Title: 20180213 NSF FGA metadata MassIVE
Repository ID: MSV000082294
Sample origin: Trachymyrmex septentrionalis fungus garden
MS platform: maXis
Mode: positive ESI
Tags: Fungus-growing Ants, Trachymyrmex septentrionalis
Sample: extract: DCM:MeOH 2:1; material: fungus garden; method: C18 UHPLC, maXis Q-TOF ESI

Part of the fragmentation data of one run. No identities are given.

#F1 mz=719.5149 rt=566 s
719.522, 100;
716.505, 10;
595.382, 11;
594.390, 25;
593.374, 100;
593.178, 9;
581.357, 19;
579.363, 50;
495.269, 11;
467.229, 15;
453.215, 73;
439.308, 9;
328.093, 10;
327.167, 15;
327.082, 67;
327.057, 16;
323.214, 10;
309.154, 14;
308.149, 99;
307.123, 10;
306.132, 22;
303.199, 11;
290.139, 40;
288.124, 28;
280.150, 11;
280.117, 12;
278.143, 11;
273.193, 10;
272.127, 24;
263.142, 13;
262.142, 40;
260.126, 24;
246.122, 14;
244.129, 21;
234.150, 10;
216.142, 13

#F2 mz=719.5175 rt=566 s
719.507, 100;
716.537, 10;
716.505, 13;
595.379, 16;
594.378, 34;
593.375, 52;
581.368, 10;
580.364, 16;
579.400, 10;
579.350, 22;
468.233, 21;
467.234, 31;
455.219, 10;
453.213, 46;
453.170, 11;
328.078, 14;
327.074, 56;
309.157, 14;
308.145, 85;
306.129, 27;
302.139, 10;
293.258, 10;
290.141, 23;
288.122, 17;
280.149, 15;
272.126, 15;
255.157, 12;
244.131, 21;
234.143, 13;
211.076, 16;
187.079, 11;
169.105, 12;
158.127, 12;
150.129, 15;
140.080, 10;
131.042, 10

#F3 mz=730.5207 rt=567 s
730.522, 100;
728.501, 23;
727.572, 13;
727.480, 29;
699.506, 15;
622.429, 14;
562.257, 16;
491.337, 13;
477.321, 24;
402.983, 15;
349.231, 13;
327.212, 15;
308.187, 16;
305.167, 15;
295.124, 14;
294.176, 19;
294.130, 24;
293.172, 78;
284.152, 15;
267.113, 22;
256.206, 19;
250.140, 68;
249.114, 17;
238.141, 18;
233.115, 14;
222.158, 36;
210.074, 20;
194.130, 17;
184.070, 14;
179.092, 14;
173.134, 26;
159.071, 18;
151.143, 18;
121.100, 18;
119.092, 16;
95.082, 16

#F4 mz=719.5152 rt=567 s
660.915, 4;
594.390, 24;
593.389, 33;
580.380, 8;
579.356, 24;
545.344, 5;
499.284, 6;
497.283, 21;
467.243, 11;
467.204, 5;
453.226, 32;
344.180, 5;
327.086, 21;
309.155, 5;
308.149, 100;
306.131, 9;
290.140, 20;
285.099, 5;
280.153, 18;
266.151, 5;
262.177, 5;
262.143, 13;
261.109, 4;
260.110, 5;
245.145, 6;
244.158, 5;
244.132, 25;
235.132, 5;
234.159, 6;
216.149, 9;
202.170, 8;
179.154, 6;
174.125, 9;
169.045, 6;
159.994, 5;
142.083, 5

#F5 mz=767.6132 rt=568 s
767.614, 17;
765.866, 9;
729.506, 7;
727.488, 10;
721.519, 8;
720.525, 13;
719.509, 29;
705.509, 13;
593.393, 7;
561.210, 6;
516.189, 7;
512.363, 8;
487.315, 8;
466.328, 7;
453.226, 14;
452.334, 11;
450.266, 8;
400.219, 6;
317.108, 7;
309.094, 7;
308.150, 100;
290.138, 15;
280.157, 6;
255.236, 6;
244.139, 9;
240.103, 8;
235.133, 8;
230.104, 6;
223.096, 6;
217.141, 7;
201.162, 9;
189.129, 8;
183.065, 14;
179.052, 8;
157.121, 17;
122.092, 9

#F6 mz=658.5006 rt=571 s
658.502, 100;
656.485, 52;
548.376, 3;
547.377, 8;
546.376, 26;
545.360, 7;
544.359, 20;
491.661, 2;
490.388, 2;
434.250, 8;
432.232, 13;
416.237, 4;
370.238, 2;
320.104, 2;
225.084, 3;
215.039, 3

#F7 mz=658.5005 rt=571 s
658.500, 100;
656.485, 44;
548.370, 3;
547.369, 4;
546.376, 19;
545.363, 6;
544.360, 13;
435.259, 2;
434.253, 5;
433.231, 2;
432.229, 4

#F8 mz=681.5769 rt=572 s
679.456, 28;
678.408, 13;
591.271, 18;
564.500, 13;
563.524, 17;
553.708, 16;
513.342, 21;
511.168, 12;
459.056, 18;
449.222, 15;
441.330, 16;
434.220, 13;
418.064, 17;
339.252, 20;
337.282, 16;
322.108, 14;
319.151, 20;
294.162, 23;
284.000, 19;
265.129, 37;
264.118, 39;
263.238, 18;
262.105, 100;
252.127, 13;
236.136, 17;
220.097, 18;
217.198, 19;
216.113, 19;
206.009, 18;
192.139, 22;
190.121, 13;
189.065, 18;
159.115, 16;
149.042, 21;
133.095, 13;
109.097, 19

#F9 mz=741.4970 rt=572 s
741.501, 100;
739.557, 35;
739.489, 42;
738.457, 13;
720.506, 7;
684.546, 16;
684.515, 17;
683.510, 10;
682.501, 13;
680.950, 7;
669.396, 8;
632.428, 7;
631.400, 9;
589.306, 7;
576.435, 13;
575.425, 77;
518.276, 7;
509.223, 8;
422.098, 7;
416.269, 7;
393.283, 8;
392.295, 9;
391.279, 15;
312.295, 7;
308.149, 31;
306.130, 7;
300.052, 9;
294.204, 10;
290.139, 8;
288.121, 6;
263.152, 11;
207.130, 10;
203.130, 7;
183.104, 9;
149.133, 9;
134.094, 9

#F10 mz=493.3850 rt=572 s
493.382, 100;
391.250, 4;
382.332, 4;
382.263, 14;
381.261, 90;
336.804, 4;
291.803, 4;
274.806, 6;
270.134, 8;
269.136, 32;
189.160, 5

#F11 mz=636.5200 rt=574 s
580.350, 5;
579.364, 14;
453.215, 13;
328.081, 4;
327.074, 13;
265.124, 18;
264.123, 100;
262.109, 6;
236.128, 20;
218.114, 20;
192.136, 37;
190.120, 18;
163.110, 11;
150.090, 8

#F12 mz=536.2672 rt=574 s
534.234, 10;
517.329, 11;
488.301, 9;
471.800, 9;
453.797, 18;
408.787, 32;
370.281, 10;
369.278, 21;
363.792, 22;
318.790, 26;
313.223, 20;
310.305, 11;
297.206, 17;
296.213, 37;
295.293, 10;
295.272, 12;
295.210, 100;
289.800, 14;
283.281, 20;
282.281, 14;
277.198, 16;
269.095, 10;
251.045, 15;
249.110, 9;
225.131, 18;
222.136, 11;
221.132, 19;
197.136, 24;
183.121, 10;
173.138, 9;
171.117, 10;
167.085, 11;
165.169, 12;
149.084, 9;
137.128, 10;
107.090, 17

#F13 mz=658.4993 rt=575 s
658.501, 100;
656.502, 2;
548.380, 3;
547.382, 8;
546.375, 24;
545.374, 2;
544.357, 4;
544.168, 1;
436.249, 1;
435.254, 4;
434.251, 8;
432.233, 1;
417.247, 3;
416.238, 2;
399.296, 1;
321.071, 1;
305.124, 2;
304.114, 1;
264.123, 1;
239.106, 1;
227.092, 2;
225.071, 2;
223.060, 2;
189.160, 1;
166.082, 1;
133.076, 1;
111.004, 1;
104.979, 1

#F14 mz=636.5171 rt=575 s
580.363, 15;
579.358, 52;
554.340, 4;
502.270, 4;
454.219, 8;
453.221, 36;
401.225, 7;
328.080, 11;
327.075, 29;
316.203, 6;
311.238, 5;
310.309, 9;
299.253, 5;
282.136, 5;
264.122, 100;
262.110, 10;
237.132, 5;
237.109, 5;
236.127, 16;
232.127, 5;
219.119, 5;
218.117, 19;
208.131, 8;
193.137, 9;
192.137, 17;
191.115, 9;
190.168, 6;
190.120, 35;
172.099, 5;
166.125, 7;
165.121, 8;
163.113, 14;
162.127, 7;
137.057, 7;
125.024, 7;
121.059, 14

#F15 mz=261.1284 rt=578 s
261.127, 100;
230.874, 5;
215.122, 8;
204.865, 6;
204.136, 5;
203.877, 7;
194.049, 9;
193.871, 13;
189.113, 7;
187.107, 9;
169.086, 8

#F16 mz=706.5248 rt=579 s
706.521, 100;
703.673, 9;
681.867, 9;
666.971, 8;
595.410, 17;
594.389, 17;
552.418, 8;
551.325, 10;
550.414, 17;
548.396, 13;
537.415, 8;
494.333, 9;
492.331, 8;
448.359, 10;
439.281, 8;
438.281, 21;
436.263, 19;
392.290, 10;
380.206, 12;
367.806, 8;
353.283, 11;
338.232, 15;
337.234, 59;
336.212, 10;
334.218, 8;
266.166, 10;
265.177, 44;
262.147, 9;
237.180, 11;
193.120, 22;
189.135, 8;
178.089, 20;
177.086, 70;
168.132, 7;
127.036, 7;
107.084, 8

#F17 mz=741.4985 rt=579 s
741.506, 100;
739.564, 10;
739.487, 22;
739.426, 10;
738.786, 6;
738.440, 5;
681.255, 5;
633.396, 6;
600.496, 5;
594.389, 5;
575.415, 16;
571.409, 5;
570.441, 5;
543.365, 5;
464.312, 5;
424.993, 6;
400.705, 6;
398.224, 7;
389.124, 7;
380.183, 5;
368.209, 6;
357.183, 5;
323.155, 8;
310.135, 5;
305.130, 9;
289.084, 7;
287.069, 6;
282.044, 5;
277.144, 7;
251.108, 7;
245.152, 8;
233.228, 7;
221.074, 5;
161.104, 8;
147.065, 6;
124.070, 5

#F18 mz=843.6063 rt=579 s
843.601, 100;
841.715, 5;
840.616, 6;
786.460, 5;
785.586, 9;
784.587, 9;
783.591, 12;
763.607, 7;
761.614, 9;
756.964, 5;
719.533, 6;
673.503, 5;
649.469, 6;
648.439, 7;
640.399, 6;
619.335, 6;
591.505, 5;
575.514, 5;
542.392, 5;
519.345, 7;
518.274, 8;
421.274, 6;
415.924, 6;
371.105, 8;
369.187, 6;
330.105, 5;
328.154, 8;
311.104, 9;
293.100, 6;
283.010, 6;
277.150, 7;
275.076, 5;
217.102, 5;
189.159, 6;
123.090, 5;
117.072, 7

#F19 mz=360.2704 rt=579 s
360.272, 100;
338.153, 3;
287.210, 1;
253.041, 2;
207.111, 3;
191.046, 2;
148.024, 3

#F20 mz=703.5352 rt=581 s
594.401, 22;
580.393, 7;
580.360, 11;
564.515, 9;
551.408, 8;
532.148, 8;
509.484, 8;
440.306, 9;
439.316, 9;
425.329, 14;
422.247, 10;
377.356, 8;
364.207, 9;
353.264, 9;
339.246, 8;
338.231, 8;
337.275, 9;
337.235, 72;
320.194, 7;
313.208, 9;
299.157, 7;
288.127, 9;
265.180, 65;
265.055, 9;
257.120, 11;
251.164, 10;
242.119, 8;
240.156, 12;
209.151, 15;
193.122, 34;
179.095, 10;
178.095, 24;
177.188, 9;
177.087, 100;
167.994, 11;
128.030, 8

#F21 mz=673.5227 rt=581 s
497.380, 10;
425.323, 5;
338.236, 8;
337.233, 49;
266.180, 6;
265.175, 19;
193.118, 37;
178.091, 8;
177.087, 100;
167.988, 12

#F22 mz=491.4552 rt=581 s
488.404, 5;
409.380, 4;
408.789, 6;
406.790, 4;
389.026, 4;
381.276, 7;
367.372, 27;
367.338, 6;
367.000, 5;
366.372, 74;
335.808, 4;
294.256, 4;
291.103, 6;
290.085, 5;
285.302, 19;
284.291, 100;
250.149, 6;
233.909, 4;
222.151, 11;
181.121, 6;
166.046, 4;
120.080, 5

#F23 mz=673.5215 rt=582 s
497.380, 12;
425.322, 7;
353.265, 6;
338.235, 5;
337.233, 46;
265.177, 17;
194.121, 6;
193.117, 40;
179.103, 4;
178.092, 7;
177.086, 100;
167.994, 6

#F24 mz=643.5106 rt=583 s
498.387, 4;
497.382, 16;
353.272, 4;
338.239, 6;
337.235, 47;
194.121, 6;
193.119, 48;
178.090, 7;
177.088, 100

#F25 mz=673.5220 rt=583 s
671.522, 12;
670.505, 7;
658.590, 5;
633.501, 4;
630.240, 4;
622.024, 5;
615.484, 5;
575.488, 5;
504.208, 4;
498.377, 7;
497.384, 11;
458.271, 6;
425.332, 5;
348.165, 5;
339.286, 4;
338.240, 13;
337.235, 32;
324.219, 4;
304.216, 4;
300.069, 4;
291.011, 5;
267.996, 4;
265.173, 22;
239.103, 4;
229.159, 7;
193.123, 30;
191.026, 5;
179.094, 4;
178.088, 6;
177.087, 100;
159.113, 5;
135.113, 5;
115.067, 5;
109.097, 4;
98.094, 6

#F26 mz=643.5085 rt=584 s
498.393, 5;
497.380, 10;
338.228, 5;
337.230, 36;
193.117, 54;
178.091, 12;
177.086, 100

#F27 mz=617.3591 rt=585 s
615.576, 7;
601.465, 7;
590.333, 14;
569.283, 10;
558.020, 12;
551.290, 7;
511.968, 8;
487.174, 7;
478.256, 9;
478.000, 8;
477.269, 11;
477.233, 11;
475.166, 9;
450.213, 7;
433.157, 7;
415.963, 10;
354.167, 8;
352.127, 9;
352.094, 8;
351.136, 14;
350.139, 7;
335.108, 17;
334.119, 7;
333.116, 24;
309.112, 7;
303.025, 7;
291.107, 10;
282.059, 6;
278.098, 12;
278.042, 7;
274.944, 7;
259.162, 7;
220.183, 25;
219.174, 100

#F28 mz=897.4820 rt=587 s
824.385, 4;
821.048, 5;
767.342, 7;
731.424, 6;
729.278, 4;
712.281, 8;
711.283, 10;
676.359, 27;
675.733, 7;
675.349, 49;
621.419, 5;
620.292, 19;
619.295, 51;
619.229, 9;
617.842, 4;
564.261, 16;
564.217, 20;
563.235, 100;
563.140, 4;
475.968, 6;
472.190, 5;
471.223, 6;
458.192, 6;
452.960, 7;
416.177, 5;
415.183, 16;
397.188, 6;
397.117, 5;
261.187, 5;
219.171, 9;
206.117, 7;
205.114, 14;
201.102, 5;
163.120, 13;
149.058, 9;
107.049, 8

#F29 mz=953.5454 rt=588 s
824.410, 10;
823.426, 11;
785.351, 7;
732.415, 20;
731.401, 31;
731.319, 10;
730.285, 8;
729.302, 15;
677.382, 10;
677.337, 10;
676.355, 24;
675.357, 73;
620.296, 18;
619.294, 37;
565.222, 10;
564.234, 24;
564.180, 8;
563.223, 100;
563.184, 16;
563.097, 7;
529.301, 13;
528.237, 8;
473.271, 9;
472.242, 7;
471.230, 15;
416.170, 11;
415.191, 9;
409.313, 10;
406.187, 7;
353.167, 8;
245.154, 12;
205.125, 7;
163.114, 17;
159.076, 9;
150.056, 9;
149.057, 7

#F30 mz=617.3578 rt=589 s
600.842, 6;
570.290, 6;
569.293, 6;
551.298, 9;
540.013, 21;
518.220, 7;
508.266, 6;
449.238, 6;
355.126, 6;
354.140, 8;
352.129, 16;
351.126, 20;
350.142, 6;
338.113, 6;
336.124, 23;
335.247, 6;
335.098, 10;
333.113, 25;
332.902, 6;
331.104, 8;
317.086, 9;
307.130, 6;
291.121, 8;
291.014, 6;
289.164, 7;
259.158, 7;
220.173, 14;
219.174, 100;
203.142, 8;
175.136, 10;
163.110, 6;
161.132, 6;
147.073, 6;
97.021, 8

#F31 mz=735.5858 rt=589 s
732.408, 19;
652.532, 10;
652.436, 8;
651.528, 26;
623.460, 17;
551.423, 9;
539.405, 8;
538.312, 8;
522.392, 18;
521.388, 39;
493.379, 13;
453.213, 10;
411.264, 8;
409.263, 37;
395.229, 8;
392.258, 18;
391.320, 18;
391.256, 100;
389.242, 7;
363.258, 19;
363.177, 8;
297.132, 9;
293.248, 9;
279.138, 27;
263.110, 11;
251.143, 28;
251.099, 34;
248.136, 11;
211.145, 10;
206.119, 19;
165.115, 7;
164.116, 19;
163.111, 22;
149.057, 11;
148.081, 12;
141.051, 10

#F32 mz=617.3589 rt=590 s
617.350, 12;
615.569, 9;
572.401, 7;
569.279, 9;
552.284, 11;
540.006, 13;
477.270, 14;
475.174, 13;
456.005, 8;
433.156, 14;
404.342, 8;
353.121, 15;
352.127, 8;
351.127, 14;
349.147, 10;
338.116, 8;
337.137, 7;
336.121, 21;
335.087, 9;
334.162, 9;
334.125, 8;
333.107, 21;
333.076, 7;
287.128, 12;
250.080, 7;
222.185, 10;
221.180, 7;
220.174, 33;
219.173, 100;
205.165, 8;
203.148, 11;
175.136, 8

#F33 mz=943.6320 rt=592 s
943.643, 100;
941.573, 2;
940.680, 1;
939.413, 1;
935.412, 1;
916.474, 1;
896.461, 2;
895.975, 1;
860.434, 1;
811.534, 2;
701.433, 2;
673.388, 3;
647.373, 2;
646.375, 2;
646.342, 2;
645.343, 5;
615.466, 1;
581.547, 1;
579.544, 2;
549.422, 1;
503.221, 1;
486.254, 2;
465.182, 1;
411.231, 2;
392.175, 2;
356.327, 1;
341.147, 2;
327.282, 1;
299.247, 2;
281.282, 2;
276.999, 2;
238.125, 1;
219.175, 2;
164.068, 3

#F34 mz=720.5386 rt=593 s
720.537, 100;
660.521, 4;
610.424, 4;
609.421, 13;
608.410, 45;
593.373, 6;
579.356, 5;
566.393, 3;
564.435, 5;
548.396, 13;
544.308, 3;
502.412, 4;
500.282, 4;
497.293, 13;
496.286, 16;
454.215, 4;
453.294, 3;
453.212, 5;
452.308, 15;
442.259, 3;
436.275, 9;
392.283, 6;
390.264, 3;
384.165, 3;
346.255, 4;
343.160, 3;
320.146, 4;
316.224, 3;
281.146, 5;
280.160, 3;
279.140, 3;
278.138, 11;
260.118, 4;
234.147, 7;
217.123, 6;
109.031, 3

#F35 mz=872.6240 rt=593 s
872.627, 100;
870.610, 17;
869.655, 2;
814.612, 6;
813.593, 5;
812.600, 9;
810.590, 3;
810.529, 2;
803.586, 2;
760.483, 2;
759.501, 2;
758.452, 2;
756.588, 2;
700.462, 6;
698.458, 3;
604.195, 3;
600.421, 2;
462.166, 2;
394.214, 2;
380.152, 2;
363.155, 3;
362.167, 5;
360.138, 4;
344.185, 2;
316.146, 4;
310.124, 2;
305.177, 2;
303.064, 2;
300.203, 2;
298.135, 3;
288.162, 3;
277.109, 3;
275.036, 2;
273.158, 2;
272.181, 2;
132.099, 3

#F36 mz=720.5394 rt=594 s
720.537, 100;
718.617, 6;
622.045, 6;
610.424, 9;
609.417, 20;
608.418, 66;
594.379, 8;
579.358, 18;
566.411, 6;
550.399, 7;
549.396, 7;
548.398, 16;
497.283, 6;
496.287, 36;
492.514, 5;
467.234, 13;
454.276, 8;
453.219, 24;
452.298, 17;
437.262, 9;
436.271, 12;
414.073, 5;
390.257, 13;
387.201, 5;
327.095, 8;
327.070, 13;
324.144, 6;
322.863, 6;
309.130, 6;
296.115, 7;
280.151, 7;
278.142, 18;
262.143, 5;
238.084, 6;
231.097, 6;
117.959, 8

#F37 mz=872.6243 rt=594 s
872.620, 100;
870.602, 22;
868.599, 3;
814.572, 3;
813.606, 12;
812.901, 5;
812.620, 11;
811.557, 3;
810.584, 6;
754.495, 3;
701.471, 3;
698.452, 3;
615.413, 3;
555.243, 3;
550.416, 3;
532.323, 3;
516.244, 4;
512.144, 3;
477.561, 4;
466.398, 3;
433.248, 3;
391.288, 4;
381.184, 4;
380.162, 4;
378.164, 3;
363.158, 6;
362.157, 10;
362.123, 3;
360.134, 4;
335.173, 4;
283.046, 3;
267.092, 4;
232.099, 4;
191.140, 4;
173.127, 3;
137.132, 6

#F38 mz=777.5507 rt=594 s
777.562, 100;
775.772, 8;
775.536, 22;
759.566, 11;
741.628, 10;
720.521, 17;
719.520, 46;
717.532, 19;
715.499, 9;
664.413, 10;
663.417, 18;
651.553, 8;
608.278, 9;
593.382, 13;
558.398, 12;
513.354, 10;
512.349, 15;
511.361, 13;
427.274, 8;
387.194, 8;
381.185, 10;
355.072, 8;
291.084, 10;
286.095, 19;
286.017, 8;
268.086, 14;
267.122, 12;
267.086, 37;
250.077, 13;
247.031, 9;
233.081, 10;
225.107, 8;
221.085, 22;
178.008, 10;
175.134, 8;
166.095, 8

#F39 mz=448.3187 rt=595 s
445.247, 26;
434.311, 70;
407.126, 15;
406.272, 13;
391.275, 21;
367.255, 27;
366.246, 69;
350.217, 22;
349.215, 100;
326.209, 36;
325.204, 18;
322.246, 44;
311.201, 18;
311.171, 27;
311.116, 23;
310.183, 67;
295.147, 24;
294.083, 15;
293.146, 26;
282.275, 15;
282.188, 13;
272.812, 16;
272.118, 15;
266.148, 18;
254.114, 18;
247.244, 15;
240.100, 21;
238.118, 24;
196.084, 22;
194.036, 33;
169.002, 28;
149.135, 21;
128.110, 38;
109.098, 21;
100.106, 19;
97.096, 22

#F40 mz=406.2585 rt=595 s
345.129, 8;
301.208, 8;
298.186, 17;
285.154, 6;
281.126, 14;
187.024, 14;
181.049, 19;
169.986, 15;
168.998, 24;
167.992, 100
